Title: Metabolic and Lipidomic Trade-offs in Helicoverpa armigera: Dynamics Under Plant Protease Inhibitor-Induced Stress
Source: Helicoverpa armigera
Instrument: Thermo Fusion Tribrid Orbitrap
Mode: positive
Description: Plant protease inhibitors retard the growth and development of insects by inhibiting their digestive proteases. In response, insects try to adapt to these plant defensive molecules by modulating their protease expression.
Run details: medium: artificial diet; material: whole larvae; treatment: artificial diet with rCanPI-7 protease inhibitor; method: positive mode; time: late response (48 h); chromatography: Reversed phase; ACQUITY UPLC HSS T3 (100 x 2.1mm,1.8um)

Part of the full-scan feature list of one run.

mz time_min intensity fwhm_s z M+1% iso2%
446.1194 11.04 3.4e5 16 - - -
786.5009 11.04 2.8e5 8 - - -
628.5510 11.07 1.4e6 9 1 60 -
766.5389 11.07 1.2e6 15 - - -
601.5189 11.07 8.9e5 15 1 38 -
727.5464 11.07 6.1e5 17 - - -
676.5466 11.07 6.1e5 19 - - -
746.5493 11.07 5.3e5 14 - - -
607.5125 11.07 5.0e5 28 - - -
663.5446 11.07 4.7e5 12 - - -
768.5716 11.07 3.3e5 10 - - -
1148.8418 11.10 5.1e5 17 - - -
740.5460 11.16 1.3e6 15 1 62 -
202.0776 11.16 9.6e5 10 - - -
758.6337 11.16 9.6e5 12 - - -
548.5039 11.16 8.4e5 15 - - -
704.5224 11.16 6.8e5 12 - - -
524.5036 11.16 4.2e5 14 - - -
783.0717 11.18 1.3e6 20 - - -
882.6071 11.18 8.2e5 14 1 58 -
536.5036 11.18 6.8e5 14 - - -
758.6221 11.21 1.4e6 12 - - -
675.5434 11.21 1.4e6 15 - - -
798.6089 11.21 1.4e6 8 1 61 -
791.1437 11.21 9.8e5 14 - - -
705.5552 11.21 8.9e5 19 - - -
793.5576 11.21 8.4e5 20 - - -
708.5770 11.21 6.3e5 12 - - -
576.4980 11.21 5.0e5 13 - - -
424.4511 11.24 6.1e5 15 - - -
1161.3499 11.24 5.9e5 20 2 170 -
707.5969 11.24 4.7e5 20 - - -
565.4827 11.24 3.0e5 17 - - -
1185.3479 11.27 1.2e6 14 2 117 -
1174.3572 11.27 1.1e6 19 2 216 -
778.1088 11.27 9.9e5 14 - - -
784.6880 11.27 4.9e5 10 - - -
792.1578 11.27 4.5e5 12 - - -
865.5790 11.27 3.9e5 17 - - -
536.1660 11.27 3.4e5 8 - - -
